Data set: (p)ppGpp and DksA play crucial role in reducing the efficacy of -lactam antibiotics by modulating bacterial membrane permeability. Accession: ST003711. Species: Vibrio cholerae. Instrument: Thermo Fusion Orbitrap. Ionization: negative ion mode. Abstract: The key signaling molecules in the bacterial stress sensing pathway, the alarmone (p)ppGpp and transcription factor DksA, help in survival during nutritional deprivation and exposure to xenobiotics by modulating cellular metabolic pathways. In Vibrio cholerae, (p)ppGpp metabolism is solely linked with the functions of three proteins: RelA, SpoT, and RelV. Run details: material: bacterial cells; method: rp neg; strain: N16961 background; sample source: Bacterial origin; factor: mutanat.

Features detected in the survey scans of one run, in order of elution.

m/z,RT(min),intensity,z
502.995,10.51,5.6e3,-
634.995,10.51,5.5e3,-
150.999,10.51,5.4e3,-
735.482,10.54,2.4e4,-
313.238,10.54,2.2e4,-
226.966,10.54,1.9e4,-
508.222,10.54,1.7e4,-
295.228,10.54,1.6e4,-
453.271,10.54,1.4e4,-
279.007,10.54,9.3e3,-
188.998,10.54,8.7e3,-
343.000,10.54,7.9e3,-
452.998,10.54,7.9e3,-
339.008,10.54,7.5e3,-
287.033,10.54,6.8e3,-
649.011,10.54,6.6e3,-
229.108,10.54,6.1e3,-
145.087,10.54,6.0e3,-
257.006,10.54,5.8e3,-
545.024,10.54,5.3e3,-
813.490,10.57,2.0e4,-
192.929,10.57,1.7e4,-
749.524,10.57,1.5e4,-
597.018,10.57,9.3e3,-
746.452,10.57,9.0e3,-
411.007,10.57,8.9e3,-
389.005,10.57,8.7e3,-
315.007,10.57,8.3e3,-
146.961,10.57,8.2e3,-
148.919,10.57,7.5e3,-
499.020,10.57,7.5e3,-
465.018,10.57,7.4e3,-
365.004,10.57,7.2e3,-
381.247,10.57,6.7e3,-
191.946,10.57,6.5e3,-
127.015,10.57,6.4e3,-
620.438,10.57,6.3e3,-
354.983,10.57,6.2e3,-
406.995,10.57,5.8e3,-
164.927,10.57,5.7e3,-
